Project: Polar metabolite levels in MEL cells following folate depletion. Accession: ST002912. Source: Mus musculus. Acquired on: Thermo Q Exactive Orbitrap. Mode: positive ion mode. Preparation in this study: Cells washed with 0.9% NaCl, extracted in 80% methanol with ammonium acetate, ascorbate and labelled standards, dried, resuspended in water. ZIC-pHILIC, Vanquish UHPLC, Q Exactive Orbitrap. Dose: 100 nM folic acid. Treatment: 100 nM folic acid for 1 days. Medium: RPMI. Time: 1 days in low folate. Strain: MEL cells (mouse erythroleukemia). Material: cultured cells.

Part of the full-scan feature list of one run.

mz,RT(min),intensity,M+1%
181.026,2.54,8.9e5,-
226.084,2.54,8.5e5,-
168.123,2.66,3.8e6,6
151.096,2.68,1.0e7,7
170.045,2.68,2.7e6,-
196.154,2.68,2.0e6,8
251.123,2.71,4.6e6,10
130.086,2.76,3.5e6,-
298.096,2.76,2.4e6,-
188.055,2.78,2.2e6,9
202.180,2.90,1.5e6,-
187.054,3.00,3.6e6,-
124.087,3.00,1.1e6,-
123.055,3.05,3.7e7,7
268.175,3.13,9.9e5,14
170.092,3.17,3.3e6,7
355.063,3.22,2.4e6,21
232.154,3.64,3.0e6,-
152.071,3.68,1.2e6,9
170.081,3.71,2.5e7,9
118.123,3.71,9.4e5,8
338.341,3.74,1.5e6,-
168.066,3.81,1.3e6,-
150.112,3.88,8.9e5,-
136.062,4.42,1.2e6,7
134.027,4.42,1.0e6,4
220.118,4.59,1.2e7,9
139.123,4.59,1.9e6,10
245.095,4.59,1.9e6,11
281.099,4.59,1.1e6,11
117.085,4.66,2.3e7,-
233.163,4.66,1.5e6,8
118.088,4.71,8.6e5,-
241.154,4.73,1.9e6,13
215.139,4.73,1.4e6,-
334.113,4.73,1.0e6,-
118.086,4.83,3.8e6,-
172.106,4.85,3.3e6,-
167.090,4.85,1.9e6,-
124.087,4.85,1.3e6,-
166.086,4.90,1.9e7,-
120.081,4.90,5.5e6,-
176.113,4.93,4.0e7,-
129.105,4.93,8.7e6,-
175.110,4.93,3.2e6,-
139.123,4.93,1.5e6,-
118.086,5.14,3.9e6,-
383.399,5.17,8.1e5,34
112.051,5.27,1.7e6,-
142.063,5.29,1.6e6,-
139.119,5.31,3.4e6,-
139.119,5.44,1.3e7,-
111.092,5.44,9.4e5,-
162.076,5.51,2.3e6,-
133.105,5.53,1.7e6,7
139.119,5.56,1.9e7,-
92.110,5.56,1.2e6,-
115.123,5.63,1.3e6,-
162.076,5.72,2.4e7,-
127.061,5.72,2.5e6,-
130.050,5.72,1.2e6,-
216.098,5.77,1.1e7,9
204.123,5.77,3.7e6,10
182.165,5.77,8.2e5,-
130.050,5.82,1.9e6,-
116.071,5.84,1.1e6,-
163.079,5.89,3.3e6,-
130.159,5.89,2.2e6,8
112.051,5.91,3.1e6,5
127.061,5.96,1.1e7,4
162.076,5.99,5.9e7,7
130.050,5.99,2.9e6,4
116.071,5.99,1.7e6,-
115.123,5.99,1.5e6,-
145.050,5.99,1.5e6,9
132.102,6.01,3.2e7,-
86.096,6.01,6.7e6,5
150.058,6.13,2.2e6,-
156.072,6.13,2.1e6,-
86.096,6.15,4.1e6,-
205.097,6.39,2.8e6,12
216.134,6.39,1.4e6,-
188.071,6.39,1.3e6,-
192.050,6.39,1.2e6,7
138.049,6.42,2.4e6,-
156.072,6.44,1.3e7,-
150.058,6.44,1.1e7,6
113.107,6.44,1.9e6,-
133.032,6.44,8.8e5,-
282.119,6.51,8.7e5,12
204.087,6.59,3.4e6,8
222.097,6.59,2.7e6,9
244.079,6.59,1.1e6,8
186.076,6.59,9.8e5,7
267.155,6.61,3.5e6,-
224.113,6.71,8.8e5,7
118.123,6.73,1.2e6,7
152.057,6.88,2.9e6,5
115.123,6.88,1.6e6,-
158.165,7.00,8.4e5,-
219.097,7.10,2.5e6,10
165.051,7.10,1.2e6,11
181.028,7.10,9.7e5,8
146.165,7.14,1.8e6,8
166.072,7.14,9.3e5,-
140.002,7.14,8.3e5,5
205.118,7.22,5.7e6,9
189.087,7.22,3.7e6,7
205.082,7.22,2.5e6,-
130.050,7.22,2.4e6,4
352.123,7.22,1.9e6,11
190.107,7.22,1.6e6,-
139.050,7.22,1.3e6,-
194.048,7.25,3.1e6,8
187.108,7.25,2.3e6,10
165.066,7.25,1.2e6,-
159.149,7.25,1.1e6,-
118.086,7.29,9.5e6,6
124.100,7.29,7.6e6,-
139.123,7.29,2.1e6,-
184.181,7.29,1.7e6,-
77.091,7.29,1.1e6,-
144.982,7.29,9.0e5,-
166.072,7.33,2.4e6,7
240.109,7.33,1.9e6,-
152.047,7.33,1.2e6,-
111.092,7.33,1.1e6,-
241.117,7.37,9.9e5,-
242.125,7.37,9.7e5,-
116.067,7.41,4.5e6,-
116.066,7.41,4.3e6,-
116.074,7.41,3.6e6,-
116.077,7.41,1.9e6,-
116.104,7.41,1.6e6,-
116.065,7.41,1.3e6,-
116.071,7.44,6.9e8,0
122.084,7.44,4.6e7,-
117.074,7.44,4.4e7,2
70.065,7.44,1.4e7,5
241.154,7.44,2.6e6,-
228.086,7.44,8.7e5,-
231.134,7.48,3.1e6,10
121.081,7.48,1.8e6,-
116.037,7.48,1.6e6,-
116.076,7.48,1.5e6,-
138.053,7.48,1.2e6,-
75.076,7.48,9.9e5,-
116.112,7.52,9.4e5,-
327.158,7.52,8.9e5,-
182.081,7.67,2.4e7,9
165.055,7.67,3.7e6,9
136.076,7.67,2.2e6,11
174.085,7.67,1.8e6,-
145.100,7.67,1.3e6,-
191.105,7.67,8.9e5,-
123.044,7.67,8.1e5,-
192.108,7.71,1.5e7,-
122.081,7.71,2.8e6,5
188.101,7.71,1.1e6,-
206.102,7.75,5.0e6,7
162.112,7.90,1.2e7,8
810.132,7.98,1.8e6,30
144.982,7.98,8.7e5,-
173.092,8.21,3.9e6,7
166.053,8.29,1.3e6,5
306.129,8.35,2.1e7,11
204.087,8.41,1.5e6,8
344.091,8.44,4.4e6,14
269.039,8.46,1.9e6,8
247.057,8.48,1.8e7,6
292.115,8.48,1.4e6,7
390.114,8.54,6.5e6,15
237.108,8.56,6.9e6,8
247.140,8.56,6.8e6,10
383.399,8.56,1.3e6,22
212.095,8.60,2.1e7,6
238.092,8.60,3.2e6,-
255.118,8.60,2.6e6,8
201.016,8.60,2.0e6,5
253.103,8.60,1.7e6,8
254.069,8.60,1.2e6,8
232.043,8.60,1.1e6,-
174.040,8.63,1.0e7,7
210.061,8.63,8.8e6,7
192.050,8.63,6.9e6,7
209.077,8.63,1.4e6,-
225.072,8.63,1.3e6,7
208.045,8.63,8.5e5,-
146.045,8.67,1.2e6,-
276.191,8.71,9.0e5,13
302.070,8.73,1.5e6,-
719.057,8.79,2.5e6,-
177.043,8.79,1.5e6,-
179.040,8.79,1.3e6,-
274.092,8.79,1.2e6,15
712.067,8.79,8.4e5,-
714.063,8.79,8.3e5,-
285.047,8.81,1.8e6,-
715.063,8.82,9.5e6,9
338.050,8.82,3.8e6,-
